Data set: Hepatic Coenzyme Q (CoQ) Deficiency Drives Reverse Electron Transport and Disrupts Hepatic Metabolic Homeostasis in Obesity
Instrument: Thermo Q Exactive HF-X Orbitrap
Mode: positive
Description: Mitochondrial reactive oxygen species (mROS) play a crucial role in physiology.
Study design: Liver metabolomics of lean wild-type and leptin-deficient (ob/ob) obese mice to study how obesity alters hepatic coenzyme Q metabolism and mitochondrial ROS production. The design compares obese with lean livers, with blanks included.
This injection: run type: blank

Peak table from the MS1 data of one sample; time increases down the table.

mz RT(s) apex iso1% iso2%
210.080 959 2.0e4 - -
255.075 959 1.1e4 - -
211.097 960 1.8e4 - -
261.110 960 1.4e4 - -
135.102 960 1.3e4 - -
200.005 960 1.3e4 - -
341.015 961 3.0e4 - -
133.076 961 1.4e4 - -
228.090 961 1.4e4 - -
255.232 961 1.2e4 - -
152.107 961 1.1e4 - -
242.106 963 1.9e4 - -
264.042 963 1.9e4 - -
117.091 963 1.5e4 - -
275.928 963 1.4e4 - -
240.919 963 1.3e4 - -
143.082 963 1.2e4 - -
151.087 963 1.1e4 - -
316.083 964 1.3e4 - -
363.164 964 1.2e4 - -
241.156 964 1.2e4 - -
101.072 964 1.2e4 - -
224.045 964 1.0e4 - -
109.102 965 2.5e4 - -
194.079 965 1.4e4 - -
242.175 965 1.3e4 - -
310.132 965 1.2e4 - -
393.298 965 1.2e4 - -
101.060 967 1.6e4 - -
236.129 967 1.1e4 - -
226.180 968 1.9e4 - -
105.034 968 1.6e4 - -
272.941 968 1.2e4 - -
114.114 969 2.0e4 - -
143.014 969 1.9e4 - -
170.129 969 1.3e4 - -
200.009 969 1.2e4 - -
99.056 969 1.2e4 - -
298.931 969 1.2e4 - -
94.066 971 1.0e4 - -
142.087 972 1.5e4 - -
167.049 972 1.3e4 - -
197.079 973 1.6e4 - -
401.174 973 1.4e4 - -
302.197 973 1.1e4 - -
197.130 974 1.6e4 - -
212.165 974 1.4e4 - -
202.108 974 1.1e4 - -
297.991 974 1.1e4 - -
274.894 976 3.6e4 - -
248.095 976 1.5e4 - -
321.953 976 1.4e4 - -
186.113 976 1.1e4 - -
106.066 976 1.1e4 - -
238.167 976 1.1e4 - -
360.129 977 3.1e4 - -
239.128 977 2.2e4 - -
220.895 977 1.3e4 - -
217.051 977 1.2e4 - -
208.991 978 3.9e4 - -
127.076 978 2.2e4 - -
95.086 978 2.1e4 - -
256.926 978 1.6e4 - -
187.058 978 1.5e4 - -
131.071 978 1.3e4 - -
116.099 978 1.2e4 - -
222.080 978 1.1e4 - -
318.959 978 9.9e3 - -
157.123 979 3.0e4 - -
302.103 979 1.4e4 - -
218.937 979 1.4e4 - -
281.173 979 1.4e4 - -
148.097 979 1.2e4 - -
286.072 979 1.1e4 - -
264.038 981 3.0e4 - -
70.066 981 1.9e4 - -
219.037 981 1.5e4 - -
158.081 981 1.5e4 - -
116.097 981 1.3e4 - -
312.254 981 1.2e4 - -
211.181 981 1.2e4 - -
350.897 981 1.2e4 - -
181.084 981 1.2e4 - -
114.055 981 1.0e4 - -
349.075 982 1.5e4 - -
185.118 982 1.5e4 - -
235.061 983 3.7e4 - -
81.071 983 1.3e4 - -
90.056 983 1.3e4 - -
200.005 983 1.1e4 - -
83.086 986 3.3e4 - -
115.089 986 2.2e4 - -
95.061 986 2.0e4 - -
237.011 986 1.4e4 - -
302.869 986 1.4e4 - -
222.074 986 1.2e4 - -
79.055 986 1.1e4 - -
186.186 988 1.7e4 - -
123.117 988 1.6e4 - -
244.191 988 1.3e4 - -
123.081 989 1.5e4 - -
181.982 989 1.2e4 - -
169.086 989 9.2e3 - -
229.236 990 1.8e4 - -
125.071 990 1.3e4 - -
131.118 990 1.3e4 - -
183.025 990 1.2e4 - -
291.087 990 1.2e4 - -
200.201 992 1.7e4 - -
153.101 992 1.4e4 - -
242.175 992 1.3e4 - -
253.239 992 1.2e4 - -
183.102 993 1.9e4 - -
169.123 993 1.3e4 - -
153.091 994 1.6e4 - -
277.201 994 1.6e4 - -
204.016 994 1.4e4 - -
232.062 994 1.2e4 - -
275.258 994 1.1e4 - -
241.105 995 2.0e4 - -
272.186 995 1.6e4 - -
187.058 995 1.5e4 - -
164.007 995 1.4e4 - -
211.192 995 1.2e4 - -
227.089 995 1.2e4 - -
152.107 995 1.1e4 - -
255.075 995 1.1e4 - -
147.992 995 1.1e4 - -
145.097 997 1.4e4 - -
147.978 997 1.4e4 - -
334.138 998 2.9e4 - -
228.090 998 1.4e4 - -
170.129 998 1.3e4 - -
159.113 999 2.5e4 - -
200.059 999 1.7e4 - -
227.176 999 1.5e4 - -
372.319 999 1.2e4 - -
136.076 999 9.9e3 - -
332.953 1002 1.7e4 - -
240.919 1002 1.3e4 - -
272.941 1002 1.1e4 - -
72.045 1003 1.6e4 - -
350.897 1003 1.5e4 - -
138.092 1003 1.3e4 - -
275.932 1003 1.2e4 - -
169.086 1003 1.2e4 - -
151.087 1003 1.2e4 - -
317.115 1003 1.0e4 - -
85.052 1005 2.0e4 - -
215.950 1005 1.8e4 - -
70.066 1005 1.3e4 - -
286.217 1005 1.3e4 - -
143.082 1005 1.2e4 - -
181.084 1005 1.1e4 - -
223.064 1006 1.5e4 - -
276.940 1006 1.2e4 - -
114.114 1007 2.0e4 - -
252.144 1007 1.6e4 - -
208.181 1007 1.6e4 - -
303.929 1009 1.4e4 - -
302.869 1009 1.3e4 - -
87.056 1009 1.1e4 - -
172.147 1009 1.1e4 - -
175.090 1009 1.1e4 - -
188.092 1010 2.1e4 - -
114.069 1010 2.0e4 - -
95.061 1010 1.3e4 - -
181.974 1010 1.1e4 - -
197.079 1010 1.0e4 - -
183.150 1010 9.0e3 - -
307.028 1010 9.0e3 - -
225.110 1011 2.5e4 - -
153.074 1011 1.4e4 - -
114.070 1011 1.3e4 - -
170.081 1011 1.2e4 - -
220.895 1011 1.0e4 - -
368.946 1011 9.1e3 - -
302.103 1012 1.7e4 - -
304.248 1012 1.2e4 - -
430.887 1012 1.1e4 - -
112.051 1012 1.0e4 - -
169.123 1012 9.5e3 - -
156.102 1014 1.6e4 - -
193.123 1014 1.2e4 - -
378.960 1014 1.2e4 - -
251.162 1014 1.1e4 - -
84.045 1015 1.6e4 - -
336.153 1015 1.6e4 - -
165.022 1015 1.6e4 - -
240.918 1015 1.2e4 - -
153.101 1016 1.5e4 - -
245.045 1016 1.5e4 - -
253.239 1016 1.1e4 - -
183.025 1016 1.1e4 - -
201.056 1016 1.1e4 - -
113.060 1018 2.6e4 - -
183.063 1018 2.1e4 - -
281.921 1018 1.7e4 - -
133.076 1018 1.3e4 - -
124.097 1018 9.6e3 - -
